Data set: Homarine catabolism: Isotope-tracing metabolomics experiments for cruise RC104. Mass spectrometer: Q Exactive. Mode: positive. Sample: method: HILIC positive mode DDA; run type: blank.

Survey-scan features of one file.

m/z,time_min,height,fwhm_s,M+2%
710.569,10.59,7.9e3,13,-
194.070,10.59,7.0e3,14,-
733.995,10.59,6.8e3,30,-
815.079,10.59,6.7e3,49,-
714.563,10.61,2.6e4,23,-
713.565,10.61,2.6e4,30,-
215.089,10.61,2.0e4,163,-
823.067,10.61,1.7e4,11,-
873.573,10.61,1.5e4,34,-
611.053,10.61,1.5e4,23,-
474.552,10.61,1.1e4,20,-
602.067,10.61,9.2e3,9,-
343.042,10.61,9.1e3,31,-
745.092,10.61,9.1e3,46,-
160.023,10.61,8.9e3,73,-
143.064,10.61,8.8e3,60,-
868.081,10.61,8.5e3,13,-
101.035,10.61,7.5e3,63,-
503.051,10.63,3.5e4,30,-
112.095,10.63,3.5e4,58,-
739.101,10.63,2.0e4,50,-
472.555,10.63,1.9e4,13,-
743.095,10.63,1.7e4,38,-
367.547,10.63,1.7e4,31,-
129.102,10.63,1.5e4,60,-
717.559,10.63,1.1e4,9,-
526.555,10.63,1.0e4,16,-
475.550,10.63,8.1e3,10,-
73.040,10.63,7.6e3,202,-
740.085,10.63,7.6e3,10,-
89.060,10.63,7.2e3,19,-
608.557,10.63,7.2e3,22,-
117.102,10.63,7.1e3,12,-
140.126,10.63,5.6e3,32,-
603.065,10.66,3.6e4,24,-
310.550,10.66,3.6e4,34,-
364.551,10.66,3.0e4,26,-
366.548,10.66,2.6e4,31,-
551.560,10.66,2.4e4,17,-
660.063,10.66,2.4e4,27,-
741.098,10.66,2.2e4,41,-
449.049,10.66,2.2e4,22,-
394.048,10.66,2.0e4,9,-
610.055,10.66,1.8e4,23,-
343.005,10.66,1.5e4,68,-
219.960,10.66,9.6e3,66,-
288.941,10.66,9.3e3,11,-
187.126,10.66,8.8e3,71,-
217.963,10.66,7.8e3,66,-
168.123,10.66,7.5e3,18,-
747.088,10.66,6.5e3,11,-
720.053,10.68,3.6e4,39,-
552.558,10.68,2.9e4,33,-
443.058,10.68,1.9e4,33,-
471.556,10.68,1.7e4,23,-
86.080,10.68,1.5e4,57,-
314.544,10.68,1.5e4,44,-
879.065,10.68,1.2e4,29,-
716.561,10.68,1.1e4,40,-
309.551,10.68,1.1e4,31,-
470.558,10.68,8.7e3,29,-
178.040,10.68,8.4e3,25,-
662.059,10.70,2.4e4,33,-
821.070,10.70,2.4e4,36,-
232.044,10.70,1.7e4,47,-
556.553,10.70,1.4e4,15,-
875.570,10.70,1.3e4,34,-
183.983,10.70,1.3e4,54,-
422.547,10.70,1.1e4,34,-
128.071,10.70,9.6e3,101,-
114.055,10.70,9.1e3,83,-
825.063,10.70,9.0e3,29,-
180.038,10.70,7.1e3,25,-
288.289,10.70,7.0e3,15,-
214.228,10.70,6.5e3,15,-
142.004,10.70,5.7e3,7,-
581.557,10.70,5.3e3,11,-
500.054,10.73,9.7e3,12,-
179.064,10.73,8.8e3,142,-
126.037,10.73,8.0e3,54,-
346.038,10.73,7.7e3,23,-
203.103,10.73,5.4e3,21,-
420.050,10.73,5.1e3,18,-
199.961,10.73,5.0e3,9,-
606.560,10.75,1.2e4,14,-
109.076,10.75,7.9e3,60,-
142.086,10.75,7.5e3,35,-
243.207,10.75,5.4e3,14,-
95.050,10.77,3.2e4,183,-
445.553,10.77,8.6e3,8,-
761.050,10.77,7.0e3,12,-
221.957,10.77,6.4e3,41,-
170.129,10.77,6.4e3,14,-
125.082,10.77,5.9e3,11,-
141.067,10.79,1.1e4,42,-
556.535,10.79,8.1e3,25,-
735.993,10.79,5.1e3,11,-
159.149,10.81,1.2e4,18,-
230.084,10.81,1.1e4,18,-
577.562,10.81,5.6e3,8,-
